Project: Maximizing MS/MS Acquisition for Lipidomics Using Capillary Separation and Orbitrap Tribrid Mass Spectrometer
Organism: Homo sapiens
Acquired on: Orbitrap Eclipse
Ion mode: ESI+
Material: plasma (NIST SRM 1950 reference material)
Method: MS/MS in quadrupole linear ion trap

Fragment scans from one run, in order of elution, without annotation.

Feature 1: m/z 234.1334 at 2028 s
**major, above 40% of base peak** 111.041 155.035 173.018 217.076
**moderate, 10-40%** 54.960 83.111 89.005 101.063 129.099 146.891
**minor, below 10%** 56.936 70.028 71.030 86.947 93.117 96.065 97.074 99.053 105.057 108.096 116.957 132.002 145.948 150.150 164.146 177.994 188.132 206.165

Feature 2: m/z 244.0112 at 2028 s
**major, above 40% of base peak** 99.134 160.992 162.991
**moderate, 10-40%** 55.931 82.966 84.038 87.062 93.082 94.876 97.093 109.096 111.073 114.077 115.084 119.139 121.036 123.116 142.974 144.983 158.968 171.159 175.081 179.112 199.031 203.117 217.033 218.861 227.044

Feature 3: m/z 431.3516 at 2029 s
**major, above 40% of base peak** 167.069 361.082 431.354
**moderate, 10-40%** 57.015 70.943 73.081 80.954 95.098 123.164 151.051 165.094 165.997 205.168 207.122 343.204
**minor, below 10%** 68.984 84.997 90.924 107.055 133.012 149.018 190.922 192.933 195.148 216.994 234.935 342.175 342.809

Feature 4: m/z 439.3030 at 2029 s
**major, above 40% of base peak** 327.062 383.157
**moderate, 10-40%** 56.946
**minor, below 10%** 85.084 102.112 109.144 379.041 379.451 383.768 421.081

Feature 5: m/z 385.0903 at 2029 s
**major, above 40% of base peak** 225.061 239.097 356.693
**moderate, 10-40%** 73.010 99.138 149.035 167.038 221.086 226.990 295.161 299.080
**minor, below 10%** 81.036 91.069 102.064 123.054 201.991 228.989 280.989 283.064 284.735 313.188 358.757

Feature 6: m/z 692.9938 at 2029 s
**major, above 40% of base peak** 523.945 550.999
**moderate, 10-40%** 382.729 383.784 397.655 398.743 424.808 439.868 466.757 482.020 508.669 509.050 555.950 583.045 632.633 633.002
**minor, below 10%** 354.942 397.004 425.797 438.696 439.108 440.499 440.917 467.202 467.807 509.975 513.694 551.900

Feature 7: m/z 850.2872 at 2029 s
**major, above 40% of base peak** 149.044 221.130 223.099 225.030 226.009 226.977 239.051 240.089 241.049 297.114 299.059 301.089
**moderate, 10-40%** 72.983 150.026 151.009 166.963 184.050 222.080 224.102 227.945 228.939 242.064 295.134 296.142 300.053 302.091 357.043 371.130

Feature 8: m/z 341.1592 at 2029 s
**major, above 40% of base peak** 72.937 91.056 99.095
**moderate, 10-40%** 54.945 56.964 95.093 324.946
**minor, below 10%** 66.964 69.046 83.031 85.074 97.059 109.131 111.041 123.109 135.168 137.053 201.108 220.989 223.017 227.986 238.952 250.130 267.132 269.196 281.213 299.091 323.093

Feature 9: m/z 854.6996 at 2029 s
**major, above 40% of base peak** 184.136
**moderate, 10-40%** 671.592
**minor, below 10%** 86.045 146.981 185.117 669.635 672.036 794.741 795.590 795.920

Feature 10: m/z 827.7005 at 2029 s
**major, above 40% of base peak** 184.101
**moderate, 10-40%** 768.694
**minor, below 10%** 71.064 85.022 86.060 147.020 622.660 644.679

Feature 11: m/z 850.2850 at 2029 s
**major, above 40% of base peak** 225.003 239.064 241.081 668.680 792.726
**moderate, 10-40%** 149.001 167.010 169.071 184.022 221.012 222.112 223.140 226.067 226.960 227.981 229.033 240.015 242.010 295.105 296.122 297.158 298.094 299.120 300.134 301.043 301.977 371.182 372.118

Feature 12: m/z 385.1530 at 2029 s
**major, above 40% of base peak** 225.035 227.097 358.655
**moderate, 10-40%** 73.009 91.008 99.017 148.994 150.945 166.934 221.065 223.073 226.085 229.176 239.111 241.099 243.118 297.264 301.069
**minor, below 10%** 71.051 95.122 169.100 171.925 205.189 222.088 297.918 298.321 299.228 369.309

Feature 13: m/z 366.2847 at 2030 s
**major, above 40% of base peak** 56.974 68.952 95.039 100.131 348.140 349.285
**moderate, 10-40%** 71.048 81.020 82.917 109.149 114.048 121.130 123.077 125.979 133.096 135.054 149.174 151.054 208.237 220.153 222.047 242.961 251.121 283.257 306.133 313.248 322.397 331.773

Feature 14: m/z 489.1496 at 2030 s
**major, above 40% of base peak** 104.959 123.090 411.000 418.995
**moderate, 10-40%** 90.879 95.066 135.042 148.967 205.193 301.259 323.120 328.345 375.229 377.279 393.090 400.838 401.139 426.212 433.269 471.162
**minor, below 10%** 75.019 265.126 282.142 376.849 415.188 418.194 429.247 436.307

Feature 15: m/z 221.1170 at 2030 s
**major, above 40% of base peak** 73.056 73.985 90.988 92.012
**moderate, 10-40%** 96.132 138.053 162.025 166.065 180.153
**minor, below 10%** 54.993 56.929 57.952 74.988 86.910 88.103 95.093 110.048 121.027 122.007 133.960 134.904 136.971 148.119 152.094 165.059 179.035 194.110 208.080

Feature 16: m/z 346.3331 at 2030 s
**major, above 40% of base peak** 57.035 69.059 81.028 83.044 87.048 95.126 99.063 121.119 135.073 246.137 328.242
**moderate, 10-40%** 66.924 70.990 85.060 89.034 97.068 107.021 109.149 145.062 149.141 156.136 199.123 228.871 254.068 257.005 272.074 286.134 290.112

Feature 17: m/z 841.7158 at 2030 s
**major, above 40% of base peak** 184.111
**moderate, 10-40%** 264.254 644.640
**minor, below 10%** 71.043 147.160 185.064 267.888 282.322 637.631 659.663 662.529 663.002 783.390 783.763

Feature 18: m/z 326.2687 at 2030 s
**major, above 40% of base peak** 57.080 58.948 87.993 242.032
**moderate, 10-40%** 61.924 70.012 71.003 83.051 85.016 89.039 117.117 121.044 140.144 142.078 165.011 174.936 183.028 281.251 308.196
**minor, below 10%** 69.085 86.090 87.067 95.088 199.142 206.988 283.973 290.844 308.746

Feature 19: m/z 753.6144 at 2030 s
**major, above 40% of base peak** 184.138
**moderate, 10-40%** 185.013 186.066
**minor, below 10%** 86.055 570.609

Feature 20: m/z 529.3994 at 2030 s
**major, above 40% of base peak** 104.116 184.079
**moderate, 10-40%** 102.117 511.474
**minor, below 10%** 86.016 103.134 346.345

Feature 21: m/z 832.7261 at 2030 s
**major, above 40% of base peak** 184.018 649.509
**moderate, 10-40%** 86.105 185.101 186.082 773.623
**minor, below 10%** 146.971 341.272 627.590

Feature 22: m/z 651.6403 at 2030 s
**major, above 40% of base peak** 338.332 633.709
**moderate, 10-40%** 267.259 551.949 651.633
**minor, below 10%** 97.045 266.225 284.285 339.014 383.691 425.904 440.846 467.896 482.875 509.987 524.875 583.900 615.872 634.317

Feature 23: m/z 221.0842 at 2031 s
**major, above 40% of base peak** 149.010
**moderate, 10-40%** 73.057 91.049
**minor, below 10%** 44.912 57.040 69.039 74.980 83.105 89.123 91.921 93.012 95.103 97.045 107.051 109.088 121.071 123.141 135.074 163.148 166.988 177.106 181.087 205.257 209.016

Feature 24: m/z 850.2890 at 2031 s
**major, above 40% of base peak** 221.068 222.089 223.006 225.065 226.076 227.084 239.030 240.113 241.093 242.091 297.064 299.086 301.110 669.683 793.700
**moderate, 10-40%** 148.995 150.993 167.017 184.014 223.952 228.053 228.957 243.111 298.162 300.053 302.059 303.034 371.134

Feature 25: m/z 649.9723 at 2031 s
**major, above 40% of base peak** 262.060 263.250 265.294 507.831
**moderate, 10-40%** 80.903 121.011 183.917 280.268 280.742 392.039 396.726 423.755 439.912 440.821 465.870 480.667 483.760 508.940 511.856 522.674 523.006 549.591 549.926 550.255 581.986 612.341 613.756 631.615

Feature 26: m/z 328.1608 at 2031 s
**major, above 40% of base peak** 221.068 239.027
**moderate, 10-40%** 57.055 99.044 224.887 225.214
**minor, below 10%** 68.936 73.001 74.007 83.012 85.020 90.944 95.028 97.064 123.105 154.039 175.069 226.952 232.816 233.947 234.257 238.073 250.948 282.312 293.298 295.104 310.171 310.973

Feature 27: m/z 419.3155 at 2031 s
**major, above 40% of base peak** 57.019 71.098 72.090 85.058 148.970 149.977 171.062 172.109
**moderate, 10-40%** 57.920 83.108 97.122 133.134 135.015 150.989 179.146 202.893 403.070 404.144
**minor, below 10%** 72.898 80.913 113.111 169.210 275.055 295.074 312.774 365.448 393.010 403.705

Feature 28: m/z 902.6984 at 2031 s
**major, above 40% of base peak** 719.716 843.690
**moderate, 10-40%** 85.043 86.096 146.926 183.988 697.609
**minor, below 10%** 74.041 104.087 603.594 625.666 698.001 844.298

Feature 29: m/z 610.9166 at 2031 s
**major, above 40% of base peak** 355.059 356.082
**moderate, 10-40%** 91.097 148.933 221.014 239.928 285.083 285.983 299.922 384.468 384.888 416.003 427.003 441.915 468.672 510.854 514.975 542.868 575.536
**minor, below 10%** 221.966 238.943 262.219 337.372 420.011 473.155 483.880 514.483 566.495

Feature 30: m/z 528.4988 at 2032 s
**major, above 40% of base peak** 102.114
**moderate, 10-40%** 104.134 183.968
**minor, below 10%** 57.024 85.019 86.984 89.089 283.273 285.198 403.215 416.127 475.351 493.273 510.347 510.773

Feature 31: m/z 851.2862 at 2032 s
**major, above 40% of base peak** 223.052 224.097 225.122 226.059 227.037 239.085 240.058 241.067 242.072 297.181 299.103 301.028 301.980
**moderate, 10-40%** 149.012 151.067 167.089 168.031 168.891 184.188 221.018 222.090 228.056 229.032 243.029 296.071 303.037 373.144 794.586

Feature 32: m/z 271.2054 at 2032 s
**major, above 40% of base peak** 54.990 57.002 69.047 85.042 88.017 94.997 99.040 109.057 142.012 147.094 229.012 253.082
**moderate, 10-40%** 70.936 83.087 97.029 107.096 121.071 123.065 130.095 131.120 137.030 155.087 169.147 175.093 197.143 211.122 215.092 242.885

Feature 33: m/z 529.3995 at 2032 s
**major, above 40% of base peak** 104.064 184.147
**moderate, 10-40%** 105.082 185.071 369.340 512.481
**minor, below 10%** 86.005 102.043 103.143 109.117 119.098 127.019 145.134 202.027 258.186 258.873 391.738 426.201 428.219 439.506 453.144 474.264 513.397

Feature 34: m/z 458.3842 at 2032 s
**major, above 40% of base peak** 127.118 180.971 308.300
**moderate, 10-40%** 88.002 109.022 153.035 199.016 203.115 315.095
**minor, below 10%** 70.993 74.013 102.049 113.030 121.041 123.004 139.152 143.125 146.999 185.066 189.185 227.050 247.215 355.756 387.090 401.360 402.421 440.230 441.260

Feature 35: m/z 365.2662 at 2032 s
**major, above 40% of base peak** 56.937 58.992 66.969 71.027 82.986 95.101 96.984 109.078 137.117 149.028 149.991 304.976 305.329 309.062 319.237
**moderate, 10-40%** 69.007 99.071 102.061 121.056 125.130 131.048 132.917 151.048 184.113 191.200 229.099 273.163 319.783

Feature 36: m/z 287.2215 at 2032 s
**major, above 40% of base peak** 99.075 269.089
**moderate, 10-40%** 54.915 56.947 68.997 109.095 111.048 117.030 125.065 135.026 143.116 147.024 162.947 185.181 213.128 227.135 231.125 245.142 270.920
**minor, below 10%** 62.949 72.966 80.952 107.058 133.077 144.983 203.101 209.105 229.041

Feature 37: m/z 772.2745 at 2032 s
**major, above 40% of base peak** 314.359 315.320 592.559
**moderate, 10-40%** 146.978 184.065 467.975 509.964 570.565 716.574
**minor, below 10%** 86.060 184.900 221.118 239.071 240.115 383.867 399.757 425.894 440.799 482.859 513.742 514.938 525.959 541.851 563.897 577.861 605.075 651.582 715.058

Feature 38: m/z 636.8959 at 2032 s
**major, above 40% of base peak** 264.241 265.150 278.148 279.222 401.821 513.930 555.924 619.678
**moderate, 10-40%** 296.367 337.071 338.192 339.323 342.333 358.004 413.669 429.688 444.014 455.802 457.537 471.855 486.091 486.889 497.890 499.893 539.722 540.037 582.341 621.802

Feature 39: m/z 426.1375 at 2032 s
**major, above 40% of base peak** 228.971 271.127 355.968
**moderate, 10-40%** 101.079 289.057 349.080 383.365 383.782 384.108
**minor, below 10%** 56.956 70.989 97.031 99.021 152.886 154.969 184.155 210.181 292.030 343.239 354.711 355.166 356.317 356.710 357.225 357.717 391.324 397.904 409.290

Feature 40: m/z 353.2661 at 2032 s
**major, above 40% of base peak** 69.026 83.110 95.131 99.030 100.066 101.016 111.083
**moderate, 10-40%** 55.027 58.982 70.992 84.990 123.037 125.031 135.046 159.075 177.175 199.035 202.184 214.958 230.113 233.086 271.246 279.062 289.284 293.183 297.169 335.216 336.132

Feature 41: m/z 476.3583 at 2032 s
**major, above 40% of base peak** 149.021 166.964 221.037 225.004 239.101 295.007 299.007 369.123 381.289
**moderate, 10-40%** 72.958 227.066 281.063 313.140 355.048
**minor, below 10%** 91.119 116.965 158.963 223.058 229.104 284.983 339.338 387.087 441.231

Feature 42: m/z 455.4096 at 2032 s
**major, above 40% of base peak** 231.085
**moderate, 10-40%** 56.948 71.025 81.054 85.091 101.004 122.985 143.156 149.070 213.146 331.957 355.687 358.035 419.100 437.350 437.681
**minor, below 10%** 114.976 129.093 202.238 240.930 284.326 341.337 351.415 356.435 357.650 378.127 384.140 384.755

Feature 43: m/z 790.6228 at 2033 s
**major, above 40% of base peak** 183.992
**moderate, 10-40%** 185.053 186.078
**minor, below 10%** 86.104 124.949 607.496 731.557

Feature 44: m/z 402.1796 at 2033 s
**major, above 40% of base peak** 99.029 222.136 225.048 226.026 239.130 240.048 296.053
**moderate, 10-40%** 73.024 100.069 129.018 148.995 150.058 157.014 166.997 171.124 185.079 221.133 228.038 295.074 300.011 314.101
**minor, below 10%** 91.038 168.075 227.251 282.114 299.067 343.049 385.245

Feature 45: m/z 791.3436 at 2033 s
**major, above 40% of base peak** 184.054
**moderate, 10-40%** 314.342 315.299 668.574 775.363
**minor, below 10%** 86.112 146.990 609.519 651.548 733.565

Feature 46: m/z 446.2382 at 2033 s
**major, above 40% of base peak** 99.021 203.102 204.076 360.092
**moderate, 10-40%** 73.027 90.980 139.031 148.978 166.993 185.174 185.998 205.083 358.906
**minor, below 10%** 57.051 71.065 92.010 140.107 149.978 168.071 208.912 223.077 224.969 325.935 341.704 342.077 344.113 359.427 429.890

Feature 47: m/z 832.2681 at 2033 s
**major, above 40% of base peak** 184.068 221.084 225.072 239.058 240.065 241.068 299.126 649.575
**moderate, 10-40%** 73.040 86.102 146.956 149.014 150.037 167.001 184.993 222.034 223.073 226.059 227.010 228.033 295.100 296.150 300.113 301.077 355.133 627.663 773.564
**minor, below 10%** 302.031

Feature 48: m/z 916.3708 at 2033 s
**major, above 40% of base peak** 210.926 219.900 283.937 305.935 551.687 597.301 632.404 647.559 740.570 746.180 780.945 831.701
**moderate, 10-40%** 118.946 132.918 142.909 184.161 213.112 217.025 341.276 513.302 531.031 555.627 585.861 621.419 633.652 768.363 821.582 852.813

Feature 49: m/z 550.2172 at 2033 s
**major, above 40% of base peak** 384.722 426.864
**moderate, 10-40%** 241.035 468.847 510.861
**minor, below 10%** 167.043 168.987 221.112 221.838 222.223 223.047 224.078 225.019 225.921 227.001 228.129 238.999 240.096 295.924 298.057 299.963 301.993 357.149 358.065 372.032 383.918 425.943 497.365

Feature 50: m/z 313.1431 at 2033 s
**major, above 40% of base peak** 54.929 91.020 121.093 139.107 149.012 203.133 226.107
**moderate, 10-40%** 56.970 68.983 71.040 81.081 93.069 95.077 97.045 150.058 150.959 159.127 173.207 185.098 224.939 225.248
**minor, below 10%** 55.964 83.088 99.098 106.998 110.888 227.205 297.055

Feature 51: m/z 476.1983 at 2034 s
**major, above 40% of base peak** 142.085 225.075 300.048 371.962
**moderate, 10-40%** 91.005 102.064 148.998 149.982 166.999 202.143 222.038 222.935 225.923 226.245 227.055 228.027 238.993 240.040 241.093 284.246 285.125 297.019 298.024 299.367 301.028 301.931 335.015 412.479
